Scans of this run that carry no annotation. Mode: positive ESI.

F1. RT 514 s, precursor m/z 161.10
55.90; 53.2
56.91; 11.3
56.93; 28.2
56.94; 16.9
57.90; 25.6
71.89; 25.4
72.90; 6.4
74.90; 64.7
79.02; 13.3
84.92; 100.0
91.01; 21.4
91.90; 43.0
96.91; 22.1
98.91; 7.4
113.91; 8.0
119.88; 16.4

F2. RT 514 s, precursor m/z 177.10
55.91; 100.0
56.91; 17.4
71.89; 22.9
72.90; 99.0
86.94; 4.4
89.90; 12.8
94.85; 13.9
96.92; 43.3
97.92; 6.3
116.87; 12.0
117.88; 50.3
124.91; 3.5
148.96; 10.7

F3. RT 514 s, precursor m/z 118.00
55.91; 68.8
56.91; 3.9
57.90; 12.5
58.04; 61.6
58.91; 4.7
59.04; 18.2
59.90; 48.9
71.89; 28.8
72.05; 5.2
72.90; 100.0
76.90; 15.3
118.03; 36.9

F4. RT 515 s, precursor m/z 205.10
55.91; 24.8
56.92; 16.7
65.01; 13.4
72.90; 18.8
96.92; 40.7
114.92; 11.8
128.00; 18.7
144.99; 6.6
145.86; 100.0
148.95; 27.0
204.99; 7.9

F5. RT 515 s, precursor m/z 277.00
276.98; 100.0

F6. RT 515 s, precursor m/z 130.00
51.00; 65.4
55.91; 28.3
56.02; 6.0
59.90; 18.5
59.90; 3.1
60.96; 18.7
73.98; 3.4
77.00; 100.0
84.01; 7.3
84.04; 11.0
102.00; 18.1
103.00; 18.2
127.99; 18.0
130.00; 9.1

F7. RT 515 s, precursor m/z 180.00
91.01; 100.0

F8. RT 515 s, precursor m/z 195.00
55.90; 42.1
65.01; 22.7
69.01; 23.4
77.00; 37.0
79.01; 100.0
91.01; 35.8
95.00; 36.5
135.98; 10.9
164.99; 60.2

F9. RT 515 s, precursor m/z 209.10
71.89; 14.1
72.90; 9.8
109.02; 15.2
132.84; 59.1
149.84; 100.0
150.85; 12.8
177.83; 11.1

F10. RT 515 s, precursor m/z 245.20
55.90; 41.9
69.00; 46.6
115.00; 15.0
188.90; 38.5
203.77; 100.0
203.83; 20.0

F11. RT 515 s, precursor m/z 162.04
55.90; 16.7
56.93; 16.8
57.90; 72.2
57.91; 76.4
58.91; 59.9
71.89; 28.4
72.90; 100.0
88.99; 31.6
89.90; 21.2
98.91; 33.3

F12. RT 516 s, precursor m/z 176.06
55.90; 100.0
56.91; 35.9
71.89; 20.2
72.89; 15.2
72.90; 81.2
100.88; 23.9
111.90; 12.6
117.88; 19.4
130.01; 40.7

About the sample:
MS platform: ABI Sciex 5600 TripleTOF
Run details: run type: standard; material: tryptophan metabolite calibration standards; method: reversed phase C18 UPLC, ABI Sciex 5600 TripleTOF; diluted factor: 1; chromatography: Reversed phase; ACQUITY UPLC BEH C18 (100 x 2.1mm,1.7um)
Study: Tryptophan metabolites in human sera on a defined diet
